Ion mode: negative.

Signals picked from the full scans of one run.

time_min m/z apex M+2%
68.52 975.520 2.8e3 -
68.52 871.557 2.8e3 -
68.52 982.482 2.1e3 -
68.52 909.248 1.9e3 -
68.55 757.562 3.2e3 -
68.55 717.520 3.0e3 -
68.59 711.377 2.2e3 -
68.67 297.154 2.1e3 -
68.83 162.954 7.7e3 -
68.83 304.113 3.0e3 -
68.83 920.480 2.6e3 -
68.83 787.533 1.8e3 -
68.83 680.420 1.6e3 -
68.87 571.292 7.1e3 -
68.87 229.181 4.2e3 -
68.90 297.169 2.1e3 -
68.90 471.134 1.6e3 -
69.06 998.518 2.9e3 -
69.06 608.321 2.4e3 -
69.06 661.407 1.9e3 -
69.06 1011.308 1.7e3 -
69.09 895.525 2.4e3 -
69.09 454.276 1.6e3 -
69.13 714.300 3.3e3 75
69.17 797.453 1.9e3 -
69.17 693.523 1.7e3 -
69.20 1044.811 4.2e3 -
69.20 758.509 2.3e3 -
69.24 714.555 1.6e3 -
69.32 980.671 3.5e3 -
69.32 509.098 3.4e3 -
69.32 132.574 3.1e3 -
69.32 636.243 2.0e3 -
69.32 1022.717 1.5e3 -
69.35 507.102 4.8e3 -
69.35 333.136 4.7e3 -
69.35 1095.487 3.2e3 -
69.35 978.700 3.1e3 -
69.35 879.552 1.8e3 -
69.35 907.734 1.7e3 -
69.35 1020.700 1.7e3 -
69.39 480.312 3.4e3 -
69.39 498.933 2.0e3 -
69.43 1123.794 1.5e3 -
69.43 802.524 1.5e3 -
69.47 571.292 8.6e3 -
69.47 606.380 1.9e3 -
69.51 562.318 5.9e3 -
69.55 555.287 1.5e3 -
69.58 714.482 2.9e3 -
69.62 1137.668 1.6e3 -
69.62 1064.627 1.6e3 -
69.78 498.932 1.7e3 -
69.81 861.483 1.9e3 -
69.81 660.427 1.8e3 -
69.85 881.517 1.6e3 -
69.89 452.280 1.8e3 -
69.89 816.505 1.6e3 -
69.89 960.496 1.5e3 -
69.89 424.923 1.5e3 -
69.92 1023.618 1.9e3 -
69.92 694.434 1.6e3 -
69.92 297.154 1.5e3 -
70.00 978.529 2.4e3 -
70.00 796.478 1.6e3 -
70.03 828.542 2.4e3 -
70.03 728.526 1.9e3 -
70.03 1046.816 1.5e3 -
70.03 572.295 1.5e3 -
70.11 795.487 1.9e3 -
70.11 356.272 1.8e3 -
70.11 164.951 1.6e3 -
70.11 1079.778 1.6e3 -
70.14 760.553 1.3e4 -
70.14 162.954 7.8e3 -
70.14 958.464 4.7e3 -
70.14 823.537 3.4e3 -
70.14 872.497 2.7e3 -
70.14 794.456 2.5e3 -
70.14 646.412 1.8e3 -
70.14 960.462 1.8e3 -
70.17 751.518 1.9e3 -
70.25 379.275 4.3e3 -
70.25 637.435 2.6e3 -
70.25 792.467 2.6e3 -
70.25 219.966 2.5e3 -
70.25 679.404 2.4e3 -
70.25 252.852 2.4e3 -
70.25 1001.505 2.2e3 -
70.25 593.056 2.0e3 -
70.25 279.091 1.6e3 -
70.25 295.123 1.6e3 -
70.25 1087.809 1.5e3 -
70.28 827.539 7.9e3 -
70.28 714.483 3.2e3 -
70.28 1062.657 2.2e3 -
70.28 275.169 2.1e3 -
70.28 1358.109 1.5e3 -
70.33 1052.298 1.8e3 -
70.44 749.521 5.5e3 -
